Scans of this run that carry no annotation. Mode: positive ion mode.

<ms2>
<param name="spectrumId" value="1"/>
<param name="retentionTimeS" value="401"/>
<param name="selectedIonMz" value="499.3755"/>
<x>497.3249 499.3772</x>
<y>10000 5654</y>
</ms2>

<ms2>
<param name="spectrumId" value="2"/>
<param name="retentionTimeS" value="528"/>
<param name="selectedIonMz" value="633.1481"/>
<x>633.1484 357.0640 223.0633 285.0070 355.0689 356.0663 301.0622 358.0650 225.0403 177.1108 343.0187 184.8867 287.0097 124.0777 373.0955 281.0504</x>
<y>10000 583 346 331 289 278 236 169 166 155 148 144 140 131 131 109</y>
</ms2>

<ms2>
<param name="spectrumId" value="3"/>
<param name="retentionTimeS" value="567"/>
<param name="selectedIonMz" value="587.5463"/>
<x>587.5446 184.8862</x>
<y>10000 387</y>
</ms2>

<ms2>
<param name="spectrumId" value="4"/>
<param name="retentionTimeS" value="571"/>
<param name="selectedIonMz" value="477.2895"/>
<x>253.0394 309.1008 365.1629 254.0409 147.1124 184.8840 310.1025 366.1683 461.2533 363.1669 148.1167 91.0503 307.1065</x>
<y>10000 5190 2581 2174 1366 1217 991 730 666 622 504 426 406</y>
</ms2>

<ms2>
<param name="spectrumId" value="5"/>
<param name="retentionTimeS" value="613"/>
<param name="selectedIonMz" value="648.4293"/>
<x>648.4306 216.9204 284.8195</x>
<y>10000 1610 609</y>
</ms2>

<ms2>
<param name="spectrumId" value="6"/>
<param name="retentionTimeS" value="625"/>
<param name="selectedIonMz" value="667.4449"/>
<x>667.4477 226.9460 218.9163 158.9594 489.1217 663.9201 128.9517 311.2864 216.9157 196.8588 206.8921</x>
<y>10000 923 624 614 575 469 459 435 430 401 392</y>
</ms2>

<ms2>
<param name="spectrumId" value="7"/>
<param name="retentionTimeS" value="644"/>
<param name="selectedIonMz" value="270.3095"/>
<x>270.3100 186.2171</x>
<y>10000 4912</y>
</ms2>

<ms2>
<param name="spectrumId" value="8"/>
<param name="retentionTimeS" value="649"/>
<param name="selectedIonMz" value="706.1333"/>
<x>706.1365 216.9151 158.9601 226.9478 206.8909 342.8626 242.9346</x>
<y>10000 1130 1090 676 504 439 384</y>
</ms2>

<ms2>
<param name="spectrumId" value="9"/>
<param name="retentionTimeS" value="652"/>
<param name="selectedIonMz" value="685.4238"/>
<x>685.4235</x>
<y>10000</y>
</ms2>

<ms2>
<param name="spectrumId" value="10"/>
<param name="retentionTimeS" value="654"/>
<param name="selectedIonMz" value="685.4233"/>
<x>685.4235 216.9177</x>
<y>10000 65</y>
</ms2>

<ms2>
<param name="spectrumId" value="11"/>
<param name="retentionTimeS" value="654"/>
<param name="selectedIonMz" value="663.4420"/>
<x>495.2569 551.3163 607.3788 496.2605 552.3221 439.1956 226.9441 608.3852 440.2008 216.9154 383.1327 158.9578 200.9464 206.8895 176.0623 497.2657</x>
<y>10000 5762 4009 2832 2103 2053 1985 1648 1007 968 900 641 538 489 430 411</y>
</ms2>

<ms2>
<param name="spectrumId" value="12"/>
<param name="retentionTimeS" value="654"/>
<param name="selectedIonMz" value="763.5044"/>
<x>101.0671 226.9455 216.9160 158.9617 706.8043 102.0877 218.9111 352.8944 80.9401 489.1111 103.0447 362.9183</x>
<y>10000 2406 1969 1058 966 627 627 591 523 498 486 468</y>
</ms2>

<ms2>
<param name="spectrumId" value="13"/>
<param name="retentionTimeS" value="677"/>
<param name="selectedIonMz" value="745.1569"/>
<x>745.1629 743.3866 216.9171 158.9585</x>
<y>10000 1100 790 745</y>
</ms2>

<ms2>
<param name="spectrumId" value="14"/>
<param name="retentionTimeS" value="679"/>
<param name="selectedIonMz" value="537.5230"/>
<x>282.2717 283.2744 299.2981 281.2872 300.3018</x>
<y>10000 2169 2020 1669 468</y>
</ms2>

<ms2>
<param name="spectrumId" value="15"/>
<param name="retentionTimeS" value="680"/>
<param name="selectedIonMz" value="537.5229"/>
<x>282.2718 283.2754 299.2970 281.2873</x>
<y>10000 1967 1957 1653</y>
</ms2>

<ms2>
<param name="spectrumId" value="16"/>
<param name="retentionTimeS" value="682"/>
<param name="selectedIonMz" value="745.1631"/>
<x>745.1613 226.9424 743.4009 158.9562 216.9153 559.5053 560.5055 200.9457 272.9681</x>
<y>10000 878 434 410 387 343 237 205 188</y>
</ms2>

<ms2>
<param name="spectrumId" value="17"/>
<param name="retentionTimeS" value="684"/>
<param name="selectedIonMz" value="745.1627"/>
<x>745.1609 216.9169 226.9456 743.3853 200.9473 218.9131</x>
<y>10000 1067 798 657 360 299</y>
</ms2>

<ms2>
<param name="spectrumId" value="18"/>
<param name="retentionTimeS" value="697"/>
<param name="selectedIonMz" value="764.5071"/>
<x>764.5049 226.9444 158.9586 218.9161 559.5255 268.9904</x>
<y>10000 1469 326 276 273 238</y>
</ms2>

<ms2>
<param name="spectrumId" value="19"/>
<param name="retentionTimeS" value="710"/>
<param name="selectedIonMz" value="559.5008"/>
<x>559.5017 158.9581 226.9458 90.9723 172.0030 489.1152 162.0438 80.9436 159.9602 405.0912 216.9133 322.0486</x>
<y>10000 1132 643 541 487 387 351 274 242 231 192 188</y>
</ms2>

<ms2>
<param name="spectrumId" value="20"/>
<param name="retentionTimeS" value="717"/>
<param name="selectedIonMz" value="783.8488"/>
<x>783.8489 216.9172 226.9426 218.9129 90.9732</x>
<y>10000 1177 1036 599 316</y>
</ms2>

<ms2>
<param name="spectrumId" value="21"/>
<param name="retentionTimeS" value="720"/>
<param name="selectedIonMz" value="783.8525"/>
<x>783.8526 216.9140 226.9442 780.5037 158.9575 780.9286 782.1772 176.0588</x>
<y>10000 1527 1340 475 441 360 344 331</y>
</ms2>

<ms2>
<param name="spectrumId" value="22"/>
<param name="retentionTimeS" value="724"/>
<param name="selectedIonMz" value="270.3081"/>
<x>270.3087 186.2160 158.1818 187.2170 230.1330 184.2012</x>
<y>10000 2234 660 563 546 460</y>
</ms2>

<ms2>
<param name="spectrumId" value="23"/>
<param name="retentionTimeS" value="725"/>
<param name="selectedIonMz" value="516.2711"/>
<x>516.2685 513.6006 184.8826 128.9485 513.2642 158.9574 512.9303 242.8409 216.9182 80.9446 90.9733 497.9192 514.2816 513.9451</x>
<y>10000 2435 1946 1077 896 770 753 660 632 561 550 550 539 418</y>
</ms2>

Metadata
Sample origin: Homo sapiens
Instrument: maXis
Study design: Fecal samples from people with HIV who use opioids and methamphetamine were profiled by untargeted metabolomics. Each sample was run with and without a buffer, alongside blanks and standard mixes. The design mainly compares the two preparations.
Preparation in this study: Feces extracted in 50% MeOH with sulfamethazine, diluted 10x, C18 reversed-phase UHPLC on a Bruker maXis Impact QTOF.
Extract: 50% methanol
Treatment: no buffer
Clinical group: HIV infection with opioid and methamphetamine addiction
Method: C18 RP-UHPLC, Bruker maXis Impact
Material: feces
Dataset: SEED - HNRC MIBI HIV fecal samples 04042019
